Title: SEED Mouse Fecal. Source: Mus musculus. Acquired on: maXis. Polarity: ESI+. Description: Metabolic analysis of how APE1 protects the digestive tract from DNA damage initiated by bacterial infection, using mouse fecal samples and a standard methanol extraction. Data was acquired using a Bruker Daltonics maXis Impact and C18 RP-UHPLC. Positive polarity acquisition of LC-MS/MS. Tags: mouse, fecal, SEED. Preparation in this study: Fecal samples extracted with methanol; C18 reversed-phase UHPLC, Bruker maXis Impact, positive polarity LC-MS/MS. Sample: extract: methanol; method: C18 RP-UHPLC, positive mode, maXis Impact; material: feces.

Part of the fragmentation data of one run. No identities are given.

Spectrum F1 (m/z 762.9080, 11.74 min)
(117.0970, 43)
(157.1292, 22)
(175.1416, 30)
(186.1331, 30)
(233.1856, 33)
(313.2141, 22)
(351.2397, 28)
(371.2571, 23)
(380.2640, 59)
(380.7657, 21)
(389.2689, 44)
(409.2858, 69)
(409.7886, 34)
(438.3076, 87)
(438.8100, 41)
(447.3129, 60)
(467.3311, 100)
(467.8305, 45)
(496.3527, 89)
(496.8531, 39)
(505.3582, 44)
(525.3766, 74)
(525.8762, 44)
(554.3964, 56)
(554.8993, 32)
(563.4019, 38)
(583.4193, 43)
(583.9236, 21)
(612.4398, 27)
(621.4465, 45)
(679.4906, 51)
(737.5367, 70)
(738.5411, 20)
(759.8851, 22)

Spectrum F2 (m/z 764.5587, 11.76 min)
(99.0853, 1)
(117.0965, 1)
(175.1414, 1)
(186.1327, 1)
(233.1865, 1)
(351.2419, 1)
(380.2628, 1)
(380.7639, 1)
(389.2698, 1)
(409.2856, 2)
(409.7870, 1)
(438.3080, 2)
(438.8091, 1)
(447.3132, 1)
(467.3294, 2)
(467.8307, 1)
(496.3528, 2)
(496.8538, 1)
(505.3570, 1)
(525.3736, 2)
(525.8770, 1)
(554.3969, 1)
(554.8976, 1)
(563.4022, 1)
(583.4188, 1)
(583.9184, 1)
(612.4401, 1)
(621.4465, 1)
(641.4624, 1)
(679.4910, 1)
(737.5365, 2)
(738.5403, 1)
(762.0349, 1)
(762.2863, 1)
(762.5395, 1)
(764.5579, 100)

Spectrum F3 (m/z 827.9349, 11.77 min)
(99.0846, 1)
(117.0961, 1)
(157.1284, 1)
(175.1428, 1)
(380.2619, 1)
(388.2595, 1)
(405.2654, 1)
(409.2832, 1)
(417.2848, 1)
(438.3070, 1)
(446.3045, 1)
(447.3092, 1)
(467.3299, 1)
(475.3274, 1)
(489.3418, 1)
(504.3462, 1)
(505.3559, 1)
(525.3759, 1)
(533.3732, 1)
(533.8779, 1)
(562.3898, 1)
(562.8947, 1)
(563.3998, 1)
(591.4113, 1)
(620.4388, 1)
(621.4454, 1)
(764.2164, 1)
(764.5627, 1)
(764.8909, 1)
(778.9006, 4)
(779.2344, 7)
(779.5667, 5)
(779.9023, 2)
(780.2395, 1)
(825.5947, 1)
(827.9339, 100)

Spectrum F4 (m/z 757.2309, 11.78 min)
(99.0861, 20)
(117.0967, 46)
(157.1097, 22)
(157.1303, 18)
(175.1407, 40)
(186.1331, 24)
(233.1856, 24)
(313.2143, 24)
(331.2247, 22)
(342.2351, 19)
(351.2415, 36)
(371.2579, 25)
(380.2632, 53)
(380.7650, 23)
(389.2688, 51)
(409.2833, 78)
(409.7865, 39)
(438.3082, 100)
(438.8088, 32)
(447.3130, 56)
(467.3292, 94)
(467.8313, 37)
(496.3525, 90)
(496.8551, 38)
(505.3569, 42)
(525.3744, 62)
(525.8749, 32)
(554.3965, 53)
(554.8946, 37)
(563.4027, 34)
(583.4172, 36)
(583.9198, 24)
(612.4424, 31)
(621.4427, 34)
(679.4911, 40)
(737.5348, 41)

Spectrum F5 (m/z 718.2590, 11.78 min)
(123.0479, 6)
(137.0645, 5)
(181.0931, 5)
(193.0925, 2)
(195.1047, 4)
(197.0865, 4)
(209.0893, 2)
(211.1021, 2)
(221.1241, 2)
(251.1384, 2)
(253.1158, 2)
(255.1317, 3)
(267.1314, 3)
(271.1291, 2)
(295.1660, 2)
(329.1693, 4)
(341.1765, 4)
(351.1940, 1)
(369.2050, 2)
(385.1987, 2)
(387.2151, 2)
(397.2049, 2)
(399.2161, 2)
(401.1965, 2)
(403.2113, 2)
(431.2933, 2)
(438.3045, 2)
(438.8198, 2)
(453.3156, 2)
(490.3272, 2)
(585.4010, 2)
(620.4454, 2)
(621.4385, 2)
(714.7496, 2)
(715.0131, 2)
(718.2586, 100)

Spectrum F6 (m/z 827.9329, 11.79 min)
(99.0856, 1)
(117.0972, 1)
(175.1407, 1)
(409.2846, 1)
(417.2799, 1)
(438.3062, 1)
(446.3048, 1)
(446.8033, 1)
(447.3123, 1)
(453.3143, 1)
(467.8313, 1)
(475.3289, 1)
(489.3407, 1)
(496.3531, 1)
(504.3474, 1)
(504.8476, 1)
(505.3571, 1)
(525.3713, 1)
(533.3708, 1)
(554.3932, 1)
(562.3972, 1)
(562.8942, 1)
(591.4179, 1)
(591.9199, 1)
(620.4372, 1)
(621.4452, 1)
(737.5326, 1)
(764.5608, 1)
(778.8962, 3)
(779.2335, 4)
(779.5650, 4)
(779.8990, 2)
(780.2314, 1)
(795.5722, 1)
(811.5699, 1)
(827.9328, 100)

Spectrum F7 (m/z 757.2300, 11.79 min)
(99.0855, 18)
(117.0962, 44)
(157.1280, 18)
(175.1406, 39)
(186.1321, 29)
(233.1842, 26)
(313.2136, 23)
(351.2408, 24)
(371.2578, 25)
(380.2621, 52)
(380.7646, 28)
(389.2686, 46)
(409.2857, 77)
(409.7860, 30)
(438.3074, 94)
(438.8092, 45)
(447.3116, 64)
(467.3286, 100)
(467.8293, 43)
(496.3514, 87)
(496.8522, 42)
(505.3571, 39)
(525.3735, 64)
(525.8757, 35)
(554.3947, 59)
(554.8968, 34)
(563.4015, 32)
(583.4175, 33)
(583.9207, 26)
(612.4383, 27)
(612.9374, 18)
(621.4443, 29)
(641.4601, 20)
(679.4885, 39)
(737.5356, 42)
(754.5276, 19)

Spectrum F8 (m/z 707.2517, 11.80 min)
(123.0487, 4)
(125.0262, 1)
(137.0637, 3)
(179.1097, 1)
(181.0941, 2)
(193.0934, 2)
(195.1095, 3)
(197.0869, 5)
(209.0880, 3)
(237.1205, 2)
(253.1167, 1)
(253.1568, 2)
(255.1328, 5)
(271.1286, 2)
(283.1287, 1)
(295.1652, 2)
(329.1716, 3)
(345.1715, 2)
(349.1766, 1)
(385.1927, 2)
(387.2179, 2)
(388.2581, 1)
(395.2669, 2)
(399.2169, 2)
(403.2096, 2)
(447.2978, 2)
(460.3213, 1)
(563.3956, 1)
(569.4006, 1)
(599.4077, 1)
(613.4312, 1)
(703.7424, 2)
(703.9993, 2)
(705.3937, 3)
(705.4523, 2)
(707.2506, 100)

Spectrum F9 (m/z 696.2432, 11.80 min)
(117.0968, 2)
(123.0469, 6)
(137.0637, 4)
(179.0784, 2)
(181.0914, 5)
(183.0702, 2)
(193.0927, 2)
(197.0886, 4)
(209.0875, 4)
(211.1051, 3)
(223.1049, 2)
(235.1413, 2)
(237.1204, 2)
(251.1438, 2)
(255.1332, 2)
(267.1334, 2)
(271.1289, 2)
(313.1756, 2)
(325.1727, 2)
(329.1720, 3)
(337.1777, 2)
(341.1816, 2)
(366.2438, 2)
(381.2039, 2)
(387.2146, 2)
(395.2147, 2)
(403.2084, 2)
(417.2787, 2)
(504.3464, 2)
(569.3964, 2)
(584.4047, 2)
(692.7408, 3)
(692.9892, 3)
(693.2371, 2)
(693.4910, 2)
(696.2433, 100)

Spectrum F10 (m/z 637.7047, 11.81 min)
(123.0470, 6)
(137.0639, 4)
(177.0961, 2)
(179.0754, 3)
(181.0916, 2)
(183.0738, 3)
(193.0917, 3)
(195.1108, 3)
(197.0868, 7)
(209.0878, 6)
(211.1015, 3)
(221.1260, 2)
(223.1062, 3)
(235.1404, 2)
(237.1211, 4)
(251.1326, 3)
(255.1323, 3)
(267.1360, 4)
(279.1317, 3)
(307.1654, 3)
(313.1739, 3)
(329.1709, 8)
(339.1610, 2)
(341.1714, 2)
(345.1651, 2)
(351.2386, 2)
(409.2848, 3)
(410.2845, 2)
(439.2967, 2)
(467.3287, 2)
(496.3532, 2)
(496.8545, 2)
(526.3710, 2)
(583.4153, 2)
(635.3631, 3)
(637.7036, 100)

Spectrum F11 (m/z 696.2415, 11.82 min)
(117.0948, 2)
(123.0475, 3)
(133.0933, 2)
(137.0641, 5)
(175.1402, 2)
(181.0917, 2)
(183.0688, 2)
(193.0935, 2)
(195.1074, 3)
(197.0851, 4)
(209.0874, 4)
(211.1032, 3)
(221.1249, 2)
(223.1014, 2)
(233.1850, 2)
(237.1209, 4)
(255.1319, 4)
(267.1326, 2)
(271.1245, 3)
(283.1239, 3)
(309.1812, 2)
(323.1578, 2)
(329.1694, 4)
(341.1670, 2)
(369.2004, 2)
(387.2094, 3)
(391.2542, 2)
(403.2152, 2)
(453.3119, 2)
(496.3383, 2)
(504.3423, 2)
(526.3613, 2)
(620.4308, 2)
(692.7393, 2)
(693.4761, 2)
(696.2409, 100)

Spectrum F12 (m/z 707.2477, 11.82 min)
(117.0967, 3)
(123.0475, 5)
(137.0629, 3)
(181.0933, 2)
(193.0904, 2)
(195.1084, 2)
(197.0881, 2)
(209.0870, 2)
(211.1019, 3)
(221.1265, 2)
(223.1015, 1)
(237.1214, 2)
(253.1135, 2)
(255.1303, 3)
(269.1450, 2)
(271.1276, 2)
(295.1620, 2)
(311.1617, 2)
(329.1705, 4)
(341.1681, 2)
(357.1685, 2)
(365.2071, 2)
(369.2033, 1)
(385.2004, 2)
(387.2173, 2)
(399.2162, 2)
(403.2071, 2)
(417.2745, 2)
(446.2966, 2)
(496.3464, 2)
(525.3714, 2)
(577.3967, 2)
(664.4752, 1)
(705.3939, 2)
(705.4935, 2)
(707.2473, 100)

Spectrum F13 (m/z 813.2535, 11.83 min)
(117.0954, 1)
(123.0462, 1)
(175.1398, 1)
(233.1832, 1)
(395.2657, 1)
(409.2831, 1)
(419.2766, 1)
(424.2887, 1)
(438.3067, 1)
(447.3087, 1)
(453.3138, 1)
(467.3268, 1)
(482.3319, 1)
(482.8351, 1)
(496.3468, 1)
(511.3537, 1)
(511.8583, 1)
(525.3692, 1)
(540.3756, 1)
(569.4001, 1)
(627.4429, 1)
(679.4886, 1)
(709.5001, 1)
(764.2173, 7)
(764.5532, 13)
(764.8881, 10)
(765.2228, 5)
(765.5588, 2)
(767.5422, 1)
(795.5761, 1)
(809.5736, 1)
(809.8115, 2)
(810.0656, 2)
(810.3173, 1)
(810.5649, 1)
(813.2534, 100)

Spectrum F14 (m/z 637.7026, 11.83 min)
(121.0675, 3)
(123.0468, 11)
(137.0632, 5)
(165.0577, 2)
(179.0738, 2)
(181.0917, 7)
(191.0750, 2)
(193.0919, 5)
(195.1072, 2)
(197.0868, 7)
(209.0860, 8)
(211.1024, 5)
(223.1039, 4)
(237.1193, 4)
(255.1317, 4)
(267.1330, 2)
(269.1435, 2)
(271.1271, 3)
(283.1270, 3)
(293.1459, 2)
(295.1615, 2)
(309.1772, 3)
(313.1729, 3)
(323.1573, 3)
(325.1717, 2)
(329.1720, 9)
(330.1751, 2)
(351.1894, 2)
(353.2029, 2)
(391.2498, 2)
(431.2960, 2)
(438.3055, 2)
(496.3501, 2)
(555.3826, 3)
(635.3266, 2)
(637.7015, 100)

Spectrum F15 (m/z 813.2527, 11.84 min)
(117.0958, 1)
(233.1821, 1)
(366.2456, 1)
(389.2621, 1)
(395.2658, 1)
(409.2841, 1)
(419.2789, 1)
(424.2865, 1)
(438.3066, 1)
(453.3104, 1)
(467.3241, 1)
(467.8268, 1)
(482.3314, 1)
(496.3476, 1)
(505.3574, 1)
(511.3524, 1)
(525.3716, 1)
(540.3751, 1)
(540.8794, 1)
(569.3984, 1)
(569.9004, 1)
(598.4189, 1)
(737.5316, 1)
(764.2171, 6)
(764.5505, 9)
(764.8870, 7)
(765.2227, 4)
(765.5544, 2)
(767.5400, 1)
(795.5688, 1)
(809.5621, 1)
(809.8125, 1)
(810.0661, 1)
(810.3103, 1)
(810.5727, 1)
(813.2515, 100)

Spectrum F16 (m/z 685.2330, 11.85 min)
(123.0459, 7)
(137.0631, 4)
(179.0758, 2)
(181.0913, 4)
(193.0896, 2)
(195.1080, 2)
(197.0861, 3)
(209.0868, 2)
(211.1018, 2)
(221.1225, 2)
(235.1375, 2)
(237.1180, 3)
(253.1156, 2)
(255.1308, 4)
(271.1241, 2)
(295.1608, 2)
(313.1714, 2)
(325.1771, 2)
(329.1696, 4)
(335.1978, 2)
(341.1714, 2)
(343.1870, 2)
(367.1845, 2)
(367.2230, 2)
(369.1986, 2)
(379.1911, 2)
(381.2065, 2)
(383.1877, 2)
(385.2010, 2)
(431.2970, 2)
(504.3474, 2)
(681.7249, 3)
(681.9806, 3)
(683.3707, 3)
(683.6484, 2)
(685.2319, 100)

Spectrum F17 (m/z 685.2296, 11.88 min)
(117.0936, 1)
(123.0458, 5)
(137.0621, 4)
(179.0751, 2)
(181.0896, 3)
(193.0907, 2)
(195.1074, 3)
(197.0861, 3)
(209.0845, 3)
(211.1026, 2)
(223.1012, 2)
(237.1170, 3)
(251.1312, 2)
(255.1277, 4)
(267.1306, 1)
(293.1454, 2)
(295.1600, 2)
(297.1438, 1)
(311.1544, 1)
(313.1727, 3)
(323.1598, 2)
(329.1673, 4)
(339.1584, 1)
(341.1681, 1)
(353.1699, 1)
(357.1605, 1)
(369.2032, 2)
(395.2632, 1)
(431.2946, 1)
(489.3349, 1)
(639.4140, 1)
(664.4714, 1)
(683.3723, 3)
(683.4216, 2)
(683.6549, 1)
(685.2291, 100)

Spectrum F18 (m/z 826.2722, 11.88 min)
(99.0841, 43)
(117.0951, 64)
(175.1392, 71)
(380.2582, 51)
(388.2558, 43)
(409.2808, 49)
(417.2763, 55)
(438.2996, 62)
(446.2997, 86)
(446.8015, 55)
(447.3085, 61)
(467.3214, 61)
(467.8261, 48)
(475.3198, 98)
(475.8216, 62)
(496.3461, 54)
(504.3434, 91)
(504.8443, 45)
(505.3487, 53)
(525.3676, 65)
(533.3668, 100)
(533.8666, 51)
(554.3889, 52)
(562.3885, 72)
(563.3948, 52)
(591.4128, 52)
(591.9124, 51)
(620.4321, 50)
(678.4731, 46)
(737.5251, 49)
(764.5505, 47)
(778.8910, 64)
(779.2219, 59)
(779.5595, 79)
(795.5685, 60)
(811.5657, 52)

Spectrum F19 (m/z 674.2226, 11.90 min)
(123.0462, 6)
(137.0623, 4)
(139.0771, 2)
(181.0895, 5)
(193.0913, 4)
(195.1065, 4)
(197.0834, 5)
(209.0865, 2)
(211.1026, 3)
(221.1221, 2)
(223.1021, 2)
(239.1328, 2)
(253.1108, 2)
(255.1259, 4)
(295.1605, 2)
(311.1574, 3)
(313.1731, 3)
(329.1693, 7)
(330.1752, 2)
(341.1699, 2)
(353.1711, 2)
(357.1625, 2)
(367.1863, 2)
(369.2016, 4)
(385.1956, 2)
(387.2135, 2)
(410.2693, 2)
(504.3371, 2)
(540.3642, 2)
(554.3807, 2)
(670.9619, 2)
(671.2214, 2)
(671.3662, 2)
(671.6091, 2)
(672.6116, 3)
(674.2203, 100)

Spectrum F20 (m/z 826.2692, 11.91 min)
(99.0839, 69)
(117.0950, 67)
(175.1386, 67)
(359.2326, 45)
(380.2552, 58)
(388.2524, 57)
(409.2770, 50)
(417.2789, 57)
(438.3022, 69)
(446.2986, 61)
(447.3023, 69)
(467.3240, 54)
(467.8244, 43)
(475.3196, 100)
(475.8232, 53)
(496.3430, 69)
(504.3412, 99)
(504.8463, 55)
(505.3500, 52)
(525.3648, 46)
(533.3621, 83)
(533.8654, 47)
(554.3846, 52)
(562.3861, 68)
(563.3900, 55)
(591.4073, 74)
(591.9062, 48)
(620.4295, 59)
(621.4353, 61)
(649.4525, 57)
(679.4777, 64)
(764.2099, 56)
(778.8861, 54)
(779.2225, 49)
(795.5654, 54)
(811.5649, 45)

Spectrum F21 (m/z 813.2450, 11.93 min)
(99.0838, 1)
(117.0948, 1)
(175.1383, 1)
(395.2620, 1)
(409.2771, 1)
(419.2749, 1)
(424.2841, 1)
(438.2995, 1)
(438.7994, 1)
(447.3035, 1)
(453.3051, 1)
(453.8086, 1)
(467.3207, 1)
(467.8235, 1)
(482.3257, 1)
(482.8306, 1)
(496.3428, 1)
(511.3495, 1)
(511.8505, 1)
(525.3657, 1)
(540.3680, 1)
(540.8734, 1)
(554.3835, 1)
(569.3918, 1)
(569.8928, 1)
(598.4131, 1)
(627.4390, 1)
(679.4775, 1)
(737.5214, 1)
(764.2092, 2)
(764.5466, 4)
(764.8810, 2)
(765.2150, 1)
(767.5344, 1)
(795.5645, 1)
(813.2438, 100)

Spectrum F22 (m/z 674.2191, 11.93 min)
(123.0451, 5)
(137.0617, 3)
(177.0942, 1)
(179.0723, 1)
(181.0888, 2)
(183.0697, 2)
(193.0903, 1)
(195.1041, 2)
(197.0836, 3)
(209.0842, 2)
(211.1006, 2)
(221.1205, 2)
(223.1013, 2)
(237.1158, 3)
(253.1129, 2)
(255.1303, 3)
(265.1114, 2)
(271.1248, 2)
(295.1617, 2)
(311.1541, 2)
(313.1703, 3)
(329.1678, 5)
(341.1694, 3)
(369.1993, 2)
(380.2508, 1)
(385.1944, 2)
(403.2064, 2)
(403.2606, 2)
(424.2831, 2)
(438.2952, 2)
(490.3245, 2)
(554.3844, 1)
(583.4094, 1)
(621.4337, 2)
(671.6110, 1)
(674.2181, 100)

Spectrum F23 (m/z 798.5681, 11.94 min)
(87.0468, 1)
(117.0946, 1)
(123.0462, 1)
(175.1393, 1)
(373.2470, 1)
(380.2537, 1)
(402.2718, 1)
(409.2778, 1)
(431.2908, 1)
(438.3021, 1)
(447.3036, 1)
(460.3114, 1)
(460.8142, 1)
(467.3217, 1)
(467.8226, 1)
(489.3339, 1)
(496.3406, 1)
(496.8452, 1)
(505.3505, 1)
(518.3590, 1)
(518.8580, 1)
(525.3647, 1)
(547.3795, 1)
(554.3862, 1)
(554.8837, 1)
(576.4030, 1)
(605.9223, 1)
(612.4307, 1)
(679.4802, 1)
(723.5042, 1)
(737.5222, 1)
(766.0195, 1)
(779.2219, 1)
(781.5502, 1)
(795.5575, 1)
(798.5682, 100)

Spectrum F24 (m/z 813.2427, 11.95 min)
(99.0840, 1)
(117.0944, 1)
(395.2609, 1)
(409.2779, 1)
(424.2826, 1)
(424.7855, 1)
(438.2993, 1)
(438.8009, 1)
(447.3040, 1)
(453.3033, 1)
(453.8073, 1)
(467.3208, 1)
(482.3245, 1)
(482.8281, 1)
(489.3325, 1)
(496.3429, 1)
(496.8429, 1)
(511.3459, 1)
(525.3648, 1)
(540.3709, 1)
(540.8704, 1)
(554.3851, 1)
(569.3926, 1)
(598.4169, 1)
(627.4327, 1)
(679.4789, 1)
(737.5248, 1)
(764.2051, 1)
(764.5428, 2)
(764.8786, 1)
(765.2151, 1)
(767.5292, 1)
(795.5640, 1)
(796.5676, 1)
(813.2425, 100)

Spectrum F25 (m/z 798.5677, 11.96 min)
(117.0942, 1)
(123.0462, 1)
(175.1373, 1)
(373.2469, 1)
(380.2563, 1)
(402.2686, 1)
(409.2737, 1)
(431.2904, 1)
(431.7940, 1)
(433.2867, 1)
(438.2996, 1)
(447.3079, 1)
(460.3098, 2)
(460.8125, 1)
(467.3209, 1)
(467.8212, 1)
(489.3360, 1)
(489.8348, 1)
(496.3430, 1)
(496.8414, 1)
(518.3531, 1)
(518.8564, 1)
(525.3652, 1)
(547.3765, 1)
(554.3851, 1)
(554.8867, 1)
(576.4008, 1)
(576.9030, 1)
(583.4066, 1)
(605.4208, 1)
(621.4358, 1)
(679.4771, 1)
(723.5058, 1)
(737.5233, 1)
(795.5670, 1)
(798.5666, 100)

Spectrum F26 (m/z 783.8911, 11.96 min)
(117.0945, 1)
(123.0455, 1)
(157.1268, 1)
(175.1376, 1)
(181.0884, 1)
(273.1930, 1)
(351.2346, 1)
(380.2534, 1)
(389.2604, 1)
(409.2758, 2)
(438.3015, 2)
(438.7988, 1)
(447.3027, 2)
(467.3178, 2)
(467.8225, 2)
(496.3405, 3)
(496.8434, 2)
(505.3466, 1)
(525.3643, 2)
(525.8663, 1)
(554.3846, 2)
(554.8893, 1)
(563.3911, 1)
(583.4052, 1)
(612.4285, 1)
(621.4355, 1)
(679.4733, 1)
(737.5202, 1)
(764.2089, 6)
(764.5444, 7)
(764.8781, 4)
(765.2082, 2)
(779.8872, 1)
(780.2205, 2)
(780.5509, 1)
(783.8909, 100)

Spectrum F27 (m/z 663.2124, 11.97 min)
(123.0448, 5)
(137.0594, 3)
(179.0734, 1)
(181.0895, 3)
(183.0675, 2)
(193.0875, 2)
(195.1064, 2)
(197.0834, 5)
(197.1211, 2)
(209.0861, 3)
(211.1003, 2)
(253.1092, 1)
(255.1298, 3)
(267.1246, 2)
(271.1226, 2)
(283.1246, 2)
(295.1590, 1)
(309.1777, 1)
(313.1678, 2)
(323.1569, 2)
(325.1722, 2)
(329.1661, 4)
(341.1643, 2)
(343.1792, 2)
(345.1623, 2)
(357.1636, 2)
(359.1778, 2)
(365.2036, 1)
(403.2045, 1)
(446.2943, 2)
(482.3259, 1)
(489.3307, 2)
(525.3614, 1)
(591.4093, 2)
(661.3574, 2)
(663.2101, 100)

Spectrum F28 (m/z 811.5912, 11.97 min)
(117.0943, 33)
(175.1384, 26)
(186.1284, 26)
(366.2394, 21)
(395.2626, 38)
(409.2759, 31)
(424.2822, 41)
(424.7831, 21)
(438.2993, 50)
(447.3060, 20)
(453.3054, 44)
(453.8083, 22)
(467.3193, 43)
(482.3252, 48)
(482.8300, 34)
(489.3338, 22)
(496.3408, 38)
(511.3468, 44)
(511.8514, 23)
(518.3541, 24)
(525.3656, 37)
(540.3699, 31)
(554.3849, 22)
(569.3921, 34)
(569.8957, 24)
(583.4063, 26)
(598.4133, 33)
(598.9138, 22)
(627.4364, 21)
(737.5218, 26)
(764.2086, 61)
(764.5441, 100)
(764.8771, 59)
(765.2154, 21)
(767.5354, 24)
(795.5621, 27)

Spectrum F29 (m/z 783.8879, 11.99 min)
(117.0936, 1)
(175.1366, 1)
(186.1287, 1)
(313.2059, 1)
(351.2322, 1)
(371.2483, 1)
(380.2542, 1)
(380.7559, 1)
(389.2585, 1)
(409.2756, 2)
(409.7777, 1)
(438.2982, 2)
(438.7994, 1)
(447.3050, 2)
(467.3196, 3)
(467.8210, 1)
(496.3405, 2)
(496.8429, 1)
(505.3460, 1)
(525.3603, 2)
(525.8634, 1)
(554.3845, 1)
(554.8850, 1)
(563.3882, 1)
(583.4031, 1)
(583.9044, 1)
(612.4263, 1)
(621.4297, 1)
(679.4769, 1)
(737.5207, 1)
(764.2048, 3)
(764.5415, 3)
(764.8750, 2)
(765.2059, 1)
(765.5358, 1)
(783.8877, 100)

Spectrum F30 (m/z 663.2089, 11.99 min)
(123.0439, 6)
(137.0606, 2)
(165.0580, 1)
(181.0891, 3)
(195.1041, 2)
(197.0820, 3)
(209.0849, 1)
(211.0971, 2)
(223.0998, 2)
(237.1144, 1)
(251.1333, 1)
(255.1261, 2)
(267.1262, 2)
(271.1207, 2)
(295.1593, 1)
(311.1548, 1)
(329.1635, 3)
(330.1712, 1)
(355.1787, 1)
(380.2539, 1)
(381.1967, 1)
(391.2509, 1)
(403.2130, 1)
(403.2566, 1)
(409.2724, 1)
(424.7794, 1)
(468.3082, 1)
(489.3324, 2)
(496.3359, 1)
(519.3443, 1)
(526.3566, 2)
(548.3677, 2)
(555.3815, 1)
(607.4144, 1)
(661.3513, 2)
(663.2087, 100)

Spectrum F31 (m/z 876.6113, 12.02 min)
(99.0830, 1)
(117.0927, 1)
(123.0452, 1)
(157.1247, 1)
(175.1383, 1)
(186.1292, 1)
(197.0809, 1)
(403.2546, 1)
(409.2788, 1)
(432.2814, 1)
(438.2934, 1)
(461.3008, 1)
(467.3149, 1)
(490.3232, 1)
(496.3440, 1)
(497.3294, 1)
(511.3467, 1)
(519.3439, 1)
(525.3613, 1)
(548.8649, 1)
(577.3825, 1)
(577.8878, 1)
(606.4055, 1)
(606.9081, 1)
(664.4446, 1)
(693.4672, 1)
(737.5232, 1)
(795.5580, 1)
(798.5572, 1)
(813.2406, 1)
(827.5775, 2)
(827.9178, 2)
(828.2471, 2)
(828.5809, 1)
(853.5945, 1)
(876.6120, 100)

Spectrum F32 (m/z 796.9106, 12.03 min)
(117.0936, 49)
(175.1354, 42)
(186.1283, 33)
(373.2464, 36)
(380.2545, 43)
(402.2668, 52)
(409.2747, 67)
(431.2872, 85)
(431.7886, 37)
(433.2870, 45)
(438.2962, 67)
(438.7976, 42)
(447.3053, 41)
(460.3120, 82)
(460.8131, 36)
(467.3181, 72)
(467.8208, 40)
(489.3304, 74)
(496.3403, 100)
(496.8433, 44)
(505.3452, 34)
(518.3537, 79)
(525.3591, 61)
(525.8669, 39)
(547.3732, 61)
(547.8790, 41)
(554.3799, 55)
(576.3952, 54)
(583.4030, 35)
(605.4180, 37)
(612.4212, 39)
(665.4572, 35)
(679.4728, 39)
(723.5015, 35)
(737.5114, 38)
(781.5473, 51)

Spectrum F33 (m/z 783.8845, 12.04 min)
(117.0940, 1)
(157.1065, 1)
(157.1245, 1)
(175.1362, 1)
(186.1279, 1)
(233.1799, 1)
(331.2151, 1)
(351.2310, 1)
(380.2523, 2)
(389.2567, 1)
(409.2737, 2)
(409.7752, 1)
(438.2956, 2)
(438.7968, 1)
(447.3000, 1)
(467.3167, 2)
(467.8197, 1)
(496.3381, 2)
(496.8391, 1)
(505.3441, 1)
(525.3599, 2)
(525.8605, 1)
(554.3795, 2)
(554.8832, 1)
(563.3868, 1)
(583.4037, 1)
(583.9043, 1)
(612.4219, 1)
(621.4314, 1)
(641.4430, 1)
(679.4700, 1)
(737.5156, 1)
(764.5361, 1)
(783.8845, 100)

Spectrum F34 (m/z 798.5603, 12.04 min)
(117.0943, 1)
(157.1254, 1)
(175.1353, 1)
(179.1199, 1)
(380.2534, 1)
(389.2564, 1)
(402.2654, 1)
(409.2733, 1)
(431.2859, 1)
(431.7893, 1)
(433.2831, 1)
(438.2946, 1)
(438.7975, 1)
(460.3117, 1)
(460.8116, 1)
(467.3159, 1)
(467.8199, 1)
(489.3290, 1)
(489.8327, 1)
(491.3249, 1)
(496.3381, 1)
(518.3505, 1)
(518.8537, 1)
(525.3577, 1)
(525.8586, 1)
(547.3730, 1)
(554.3793, 1)
(563.3865, 1)
(576.3914, 1)
(583.4021, 1)
(605.4126, 1)
(679.4688, 1)
(737.5199, 1)
(781.5421, 1)
(795.5543, 1)
(798.5601, 100)

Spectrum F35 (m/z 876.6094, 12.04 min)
(87.0463, 1)
(99.0834, 1)
(123.0446, 1)
(157.1240, 1)
(175.1359, 1)
(403.2556, 1)
(438.2873, 1)
(439.2868, 1)
(460.8099, 1)
(461.2943, 1)
(467.3113, 1)
(490.3153, 1)
(496.3378, 1)
(519.3405, 1)
(525.3600, 1)
(525.8653, 1)
(540.3644, 1)
(548.3680, 1)
(548.8671, 1)
(554.3778, 1)
(577.3843, 1)
(577.8871, 1)
(606.4080, 1)
(620.4230, 1)
(635.4223, 1)
(635.9315, 1)
(664.4407, 1)
(665.4441, 1)
(679.4669, 1)
(722.4921, 1)
(798.5588, 1)
(827.5856, 1)
(827.9111, 1)
(828.2458, 1)
(873.4574, 1)
(876.6100, 100)

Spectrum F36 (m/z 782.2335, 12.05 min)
(117.0932, 43)
(175.1359, 30)
(186.1284, 32)
(215.1501, 21)
(351.2309, 21)
(380.2536, 44)
(380.7528, 25)
(389.2569, 46)
(409.2738, 79)
(409.7771, 37)
(438.2947, 94)
(438.7970, 42)
(447.3021, 51)
(467.3158, 95)
(467.8177, 44)
(496.3398, 100)
(496.8422, 48)
(505.3445, 38)
(525.3601, 75)
(525.8621, 44)
(554.3801, 64)
(554.8818, 40)
(563.3870, 40)
(583.4000, 53)
(583.9041, 30)
(612.4255, 33)
(612.9263, 25)
(621.4314, 44)
(641.4457, 29)
(679.4722, 49)
(737.5154, 58)
(738.5187, 27)
(778.8781, 34)
(779.2117, 32)
(779.5480, 31)
(780.5303, 28)

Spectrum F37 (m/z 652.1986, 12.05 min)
(123.0430, 6)
(137.0592, 2)
(179.1079, 2)
(181.0854, 3)
(193.0874, 2)
(195.1029, 2)
(197.0818, 3)
(209.0828, 3)
(211.0972, 2)
(223.1013, 2)
(237.1166, 3)
(255.1250, 3)
(265.1125, 2)
(267.1274, 1)
(271.1185, 2)
(295.1198, 1)
(295.1567, 2)
(309.1400, 2)
(311.1516, 2)
(323.1524, 2)
(325.1658, 1)
(329.1635, 3)
(337.1672, 1)
(345.1547, 1)
(351.1813, 1)
(380.2488, 2)
(381.1956, 1)
(438.2972, 1)
(446.2914, 1)
(467.3186, 1)
(489.3329, 1)
(525.3621, 2)
(526.3455, 2)
(649.3608, 2)
(650.3597, 2)
(652.1992, 100)

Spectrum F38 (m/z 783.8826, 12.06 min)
(99.0824, 1)
(117.0932, 1)
(175.1357, 1)
(186.1268, 1)
(233.1792, 1)
(380.2527, 1)
(380.7530, 1)
(389.2579, 1)
(409.2732, 2)
(409.7767, 1)
(438.2939, 2)
(438.7947, 1)
(447.3019, 1)
(467.3167, 2)
(467.8171, 1)
(496.3348, 2)
(496.8382, 1)
(505.3416, 1)
(525.3578, 2)
(525.8594, 1)
(554.3793, 2)
(554.8819, 1)
(563.3856, 1)
(583.4023, 1)
(583.9055, 1)
(612.4252, 1)
(621.4289, 1)
(679.4698, 1)
(737.5119, 1)
(783.8827, 100)

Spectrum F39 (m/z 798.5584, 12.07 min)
(117.0937, 1)
(175.1356, 1)
(373.2443, 1)
(380.2528, 1)
(389.2573, 1)
(402.2648, 1)
(409.2730, 1)
(431.2838, 1)
(433.2831, 1)
(438.2949, 1)
(438.7960, 1)
(447.2999, 1)
(460.3096, 1)
(460.8081, 1)
(467.3151, 1)
(489.3274, 1)
(489.8313, 1)
(496.3363, 1)
(496.8387, 1)
(518.3503, 1)
(518.8517, 1)
(525.3633, 1)
(525.8615, 1)
(547.3714, 1)
(554.3812, 1)
(554.8796, 1)
(576.3928, 1)
(576.8948, 1)
(583.4017, 1)
(605.4114, 1)
(679.4678, 1)
(723.4980, 1)
(737.5096, 1)
(781.5399, 1)
(795.5555, 1)
(798.5580, 100)

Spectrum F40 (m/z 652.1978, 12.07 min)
(117.0918, 2)
(123.0443, 4)
(137.0608, 3)
(179.0731, 2)
(179.1086, 2)
(181.0864, 4)
(193.0881, 2)
(195.1030, 3)
(197.0814, 2)
(209.0801, 2)
(211.0968, 2)
(217.1079, 2)
(235.1337, 1)
(237.1122, 3)
(239.1296, 1)
(255.1239, 3)
(267.1243, 1)
(271.1175, 1)
(283.1196, 1)
(295.1581, 1)
(313.1639, 2)
(329.1671, 2)
(352.2172, 2)
(380.2477, 1)
(385.1885, 1)
(387.2069, 1)
(460.3011, 2)
(467.3285, 1)
(468.3044, 1)
(496.3402, 1)
(518.3459, 2)
(526.3517, 1)
(583.4083, 1)
(649.3544, 2)
(649.4491, 2)
(652.1960, 100)
